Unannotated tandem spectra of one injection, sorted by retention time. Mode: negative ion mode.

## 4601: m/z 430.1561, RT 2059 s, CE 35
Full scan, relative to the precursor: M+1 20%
strong (>30%): 134.9604 136.1796 257.0928 267.0204 293.3099 383.2260 411.3029
medium (5-30%): 310.0543 339.2406 340.1210 370.3314 384.2142 385.1813 412.2973

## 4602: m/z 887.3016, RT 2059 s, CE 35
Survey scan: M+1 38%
strong (>30%): 445.2589 446.5095 702.1689 727.2527 789.9674 797.3990 813.4179 839.1210 841.3223 843.4803 855.4203 869.5735
medium (5-30%): 517.4659 547.6996

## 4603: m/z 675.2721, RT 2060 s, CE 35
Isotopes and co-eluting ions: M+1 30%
strong (>30%): 516.8481 639.5409 656.8791
medium (5-30%): 299.1283 317.2274 367.4216 375.8118 399.1804 499.2093 499.9786 513.2741 559.2845 631.4931 658.0240

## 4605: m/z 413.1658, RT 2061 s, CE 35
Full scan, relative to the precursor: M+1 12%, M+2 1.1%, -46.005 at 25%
strong (>30%): 367.2146

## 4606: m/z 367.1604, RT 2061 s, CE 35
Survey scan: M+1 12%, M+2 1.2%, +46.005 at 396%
strong (>30%): 235.0875
medium (5-30%): 160.9276

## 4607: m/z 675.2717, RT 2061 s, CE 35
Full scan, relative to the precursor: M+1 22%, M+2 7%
strong (>30%): 288.8362 357.0387 358.2761 484.1649 568.4832 639.2722 657.6031
medium (5-30%): 307.3246 390.0466 459.7350 463.2236 525.5732 543.3981 631.4189

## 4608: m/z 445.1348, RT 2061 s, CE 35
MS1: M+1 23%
strong (>30%): 269.2029 383.1994 385.2506 427.2719
medium (5-30%): 157.0388 160.9837 175.0612 337.2690 368.3695 409.1826
weak (<5%): 159.1132 203.1942 217.0344 327.1490

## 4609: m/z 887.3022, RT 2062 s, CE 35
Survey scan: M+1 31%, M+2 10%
strong (>30%): 575.9881 841.2120 843.3743 868.2410
medium (5-30%): 304.7980 517.2777 586.6890 617.5030 709.7791 770.3937 801.1397 823.5982 857.5769 869.1526

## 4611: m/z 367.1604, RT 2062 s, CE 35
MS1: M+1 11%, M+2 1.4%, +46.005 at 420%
strong (>30%): 235.0655
medium (5-30%): 161.0198

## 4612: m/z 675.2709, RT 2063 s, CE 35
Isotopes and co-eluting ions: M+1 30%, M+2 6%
strong (>30%): 298.1446 307.3803 367.0990 481.7458 557.3992 631.3394 657.3972 658.5743
medium (5-30%): 495.5107 498.5455 503.3559 511.3683 573.4824 655.4931

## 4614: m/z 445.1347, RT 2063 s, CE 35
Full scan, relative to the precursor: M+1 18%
strong (>30%): 175.0099 269.1771 385.2103 427.1769
medium (5-30%): 156.9476 160.9384 307.2177 327.1585 368.2856 369.0590 383.2703 401.2849 409.2061
weak (<5%): 411.1196

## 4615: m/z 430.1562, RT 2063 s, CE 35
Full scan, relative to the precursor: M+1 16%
strong (>30%): 135.0501 267.1837 369.3324 383.9139 385.2950 411.2593 412.3537
medium (5-30%): 248.0905 256.9761 268.1345 294.1152 310.1243 386.3084 400.7523

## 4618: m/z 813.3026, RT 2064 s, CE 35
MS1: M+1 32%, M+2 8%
strong (>30%): 445.1550
medium (5-30%): 768.4631 795.5928
weak (<5%): 517.3580 574.5062 639.3442 648.7302 651.2697 666.0879 679.1728 707.4496 769.4198 793.6556 794.9753

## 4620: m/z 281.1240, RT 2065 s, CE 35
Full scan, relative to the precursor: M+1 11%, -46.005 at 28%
strong (>30%): 237.1412
medium (5-30%): 179.0585 205.0068 206.8429 234.9782 252.1249 253.0056 263.1151

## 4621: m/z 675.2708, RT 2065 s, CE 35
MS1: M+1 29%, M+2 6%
strong (>30%): 544.1782 632.4920 658.3463
medium (5-30%): 322.9753 359.0763 396.4445 397.2804 409.1829 427.1103 514.4991 584.1417 590.2598 592.2686 631.8805

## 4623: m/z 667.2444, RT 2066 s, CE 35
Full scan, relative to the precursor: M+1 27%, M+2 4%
strong (>30%): 299.0966 353.2744 389.2050 487.0782 495.4995 504.6934 519.4091 607.2891 623.4172 648.5419 649.8072
medium (5-30%): 431.3676 505.4362 511.1099

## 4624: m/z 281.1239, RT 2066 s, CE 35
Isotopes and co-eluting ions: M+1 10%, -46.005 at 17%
strong (>30%): 155.1130 199.0650
medium (5-30%): 190.8755 209.0973 219.2153 233.2685 235.2861 237.2849 261.3040 262.9223

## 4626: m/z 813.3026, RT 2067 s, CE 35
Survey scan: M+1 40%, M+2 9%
strong (>30%): 445.2565 768.3773 795.3361
medium (5-30%): 380.1110 512.1175 513.1265 517.0729 567.4776 681.0917 722.3059 726.0674 769.4188 793.3276 794.4498

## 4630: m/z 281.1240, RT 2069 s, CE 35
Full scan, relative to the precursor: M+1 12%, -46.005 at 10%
strong (>30%): 235.1292
medium (5-30%): 145.9575 178.9134 206.7846 237.1754 263.2641
weak (<5%): 206.0857

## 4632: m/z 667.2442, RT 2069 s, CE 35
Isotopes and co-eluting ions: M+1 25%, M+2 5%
strong (>30%): 299.2551 300.1431 344.4113 409.3384 444.1718 492.2730 494.2607 505.3303 534.1915 542.4703 606.5621 622.0235 624.2863
medium (5-30%): 620.4016

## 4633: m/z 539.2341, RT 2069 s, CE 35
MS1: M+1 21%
strong (>30%): 377.2377 493.2786 495.3176
medium (5-30%): 215.0019 317.2111 359.1704 363.2040 376.0159 379.0853 397.2599 477.4169 521.3229

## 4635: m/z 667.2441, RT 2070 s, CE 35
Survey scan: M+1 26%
strong (>30%): 299.0934
medium (5-30%): 389.1948 505.2675 577.3869 649.2465
weak (<5%): 545.0876 579.3279

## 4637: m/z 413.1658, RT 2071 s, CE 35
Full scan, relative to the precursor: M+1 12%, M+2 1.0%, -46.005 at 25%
strong (>30%): 368.2528
medium (5-30%): 367.2471

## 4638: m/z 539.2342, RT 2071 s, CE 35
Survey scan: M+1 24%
strong (>30%): 493.2844
medium (5-30%): 377.2527 495.2259

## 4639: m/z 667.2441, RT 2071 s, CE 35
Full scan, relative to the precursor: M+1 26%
strong (>30%): 193.0545 299.0941 300.2999 342.3021 389.2382 437.4785 487.2545 506.4256 548.2474 580.3163 586.8593 592.3635 623.1086 624.3013

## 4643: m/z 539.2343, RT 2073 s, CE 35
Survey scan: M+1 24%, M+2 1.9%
strong (>30%): 493.3262
medium (5-30%): 215.1823 363.3506 377.2853 495.2497
weak (<5%): 317.3029 397.1077 521.4387

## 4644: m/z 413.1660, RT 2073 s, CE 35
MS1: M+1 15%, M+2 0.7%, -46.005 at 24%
strong (>30%): 368.3474
medium (5-30%): 153.0226 160.8822 178.8649 222.8658 270.9317 278.1911 282.7248
weak (<5%): 179.9179 196.1520 250.9157 292.3228 342.0426

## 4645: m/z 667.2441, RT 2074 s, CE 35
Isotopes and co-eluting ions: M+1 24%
strong (>30%): 293.3237 299.9836 330.2451 390.1786 446.4878 457.3522 476.3621 506.3507 530.3731 552.3124 577.8790 610.0677 624.2556 650.1572

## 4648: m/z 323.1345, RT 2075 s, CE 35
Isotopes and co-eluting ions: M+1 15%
strong (>30%): 100.9918 112.9346 118.9576 130.8848 142.9558 160.9932 178.9634
medium (5-30%): 124.9329 148.9269 277.3122
weak (<5%): 114.9167

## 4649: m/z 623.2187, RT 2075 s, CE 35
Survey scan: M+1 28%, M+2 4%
strong (>30%): 299.1865 313.1833 485.2933
medium (5-30%): 239.1671 240.1047 255.1253 282.9849 284.0942 298.1119 323.1907 341.0905 347.2228 371.2222 461.1580

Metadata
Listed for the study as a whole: Petroselinum crispum, blank sample
Acquired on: LTQ-FT (Thermo Fisher Scientific)
Run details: cultivar: Paramount; treatment: cultivation shelf grown, 15N labeled; organism: Petroselinum crispum
Title: LC-MS analysis of parsley
